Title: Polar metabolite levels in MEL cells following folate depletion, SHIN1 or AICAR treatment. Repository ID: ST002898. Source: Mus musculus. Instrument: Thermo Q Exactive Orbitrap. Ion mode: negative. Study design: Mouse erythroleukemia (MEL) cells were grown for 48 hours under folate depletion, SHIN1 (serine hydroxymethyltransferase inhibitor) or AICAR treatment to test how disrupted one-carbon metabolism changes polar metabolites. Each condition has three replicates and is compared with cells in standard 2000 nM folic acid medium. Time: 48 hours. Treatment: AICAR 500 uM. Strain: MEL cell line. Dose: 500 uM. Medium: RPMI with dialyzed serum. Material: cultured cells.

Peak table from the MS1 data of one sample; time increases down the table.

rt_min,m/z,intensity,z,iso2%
11.50,96.977,2.4e5,-,-
11.50,114.056,2.0e5,-,-
11.50,238.007,1.3e5,-,-
11.50,550.097,1.0e5,-,-
11.50,203.057,1.0e5,-,-
11.50,304.030,1.0e5,-,-
11.50,142.051,9.3e4,-,-
11.50,363.020,9.0e4,-,-
11.50,452.993,8.8e4,-,-
11.50,274.545,8.5e4,-,-
11.53,263.021,8.6e5,1,-
11.53,170.009,1.7e5,-,-
11.53,280.960,1.4e5,-,-
11.53,402.011,1.4e5,-,-
11.53,356.721,1.1e5,-,-
11.53,100.040,1.0e5,-,-
11.53,219.031,1.0e5,-,-
11.53,146.009,7.4e4,-,-
11.57,245.993,4.6e5,-,-
11.57,368.976,3.0e5,-,-
11.57,262.025,2.6e5,-,-
11.57,149.009,2.3e5,-,-
11.57,289.067,1.7e5,-,-
11.57,365.034,1.6e5,-,-
11.57,119.002,1.6e5,-,-
11.57,261.072,1.3e5,-,-
11.57,667.023,1.2e5,-,-
11.57,291.016,1.1e5,-,-
11.57,446.954,1.1e5,-,-
11.57,140.980,9.8e4,-,-
11.57,235.045,9.2e4,-,-
11.61,356.387,3.1e5,-,-
11.61,459.000,2.5e5,-,-
11.61,371.538,1.9e5,-,-
11.61,744.085,1.7e5,-,-
11.61,125.035,1.4e5,-,-
11.61,135.072,1.3e5,-,-
11.61,219.014,1.0e5,-,-
11.61,243.062,8.0e4,-,-
11.65,359.073,3.5e5,1,-
11.65,392.015,2.9e5,-,-
11.65,337.055,1.6e5,-,-
11.65,299.052,1.1e5,-,-
11.65,349.021,1.1e5,-,-
11.65,394.031,1.0e5,-,-
11.65,102.019,9.6e4,-,-
11.69,330.046,4.9e5,1,-
11.69,236.041,4.4e5,-,-
11.69,395.027,3.6e5,1,-
11.69,164.056,2.9e5,-,-
11.69,452.048,2.8e5,-,-
11.69,407.027,1.1e5,-,-
11.69,286.056,7.9e4,-,-
11.73,168.981,4.3e5,-,-
11.73,552.064,3.7e5,1,-
11.73,643.118,2.8e5,1,-
11.73,321.054,2.0e5,2,-
11.73,360.048,2.0e5,-,-
11.73,365.016,1.4e5,-,-
11.73,288.083,1.4e5,-,-
11.73,179.019,1.2e5,-,-
11.73,388.965,1.2e5,-,-
11.73,183.004,1.0e5,-,-
11.73,168.529,9.4e4,-,-
11.76,425.038,6.8e5,-,-
11.76,374.997,5.2e5,1,-
11.76,205.035,4.9e5,-,-
11.76,267.035,4.4e5,1,-
11.76,378.012,3.6e5,-,-
11.76,348.057,3.3e5,-,-
11.76,144.030,3.0e5,-,-
11.76,297.036,2.9e5,1,-
11.76,275.052,2.2e5,-,-
11.76,174.004,1.9e5,-,-
11.76,379.063,1.3e5,-,-
11.76,404.027,1.2e5,-,-
11.76,159.077,1.0e5,-,-
11.76,551.067,9.7e4,-,-
11.76,231.062,7.6e4,-,-
11.80,304.995,9.7e5,1,-
11.80,337.041,7.2e5,-,-
11.80,390.981,4.2e5,-,-
11.80,312.007,3.6e5,-,-
11.80,188.020,3.6e5,-,-
11.80,279.035,3.1e5,1,-
11.80,316.031,2.3e5,-,-
11.80,303.999,2.1e5,-,-
11.80,142.014,1.9e5,-,-
11.80,187.024,1.9e5,-,-
11.80,142.998,1.7e5,-,-
11.80,126.019,1.6e5,-,-
11.80,128.983,1.6e5,-,-
11.80,123.056,1.5e5,-,-
11.80,377.015,1.4e5,-,-
11.80,100.988,1.1e5,-,-
11.80,86.025,1.1e5,-,-
11.80,141.067,9.4e4,-,-
11.80,288.072,8.7e4,-,-
11.84,158.009,9.9e5,1,-
11.84,78.959,3.3e5,-,-
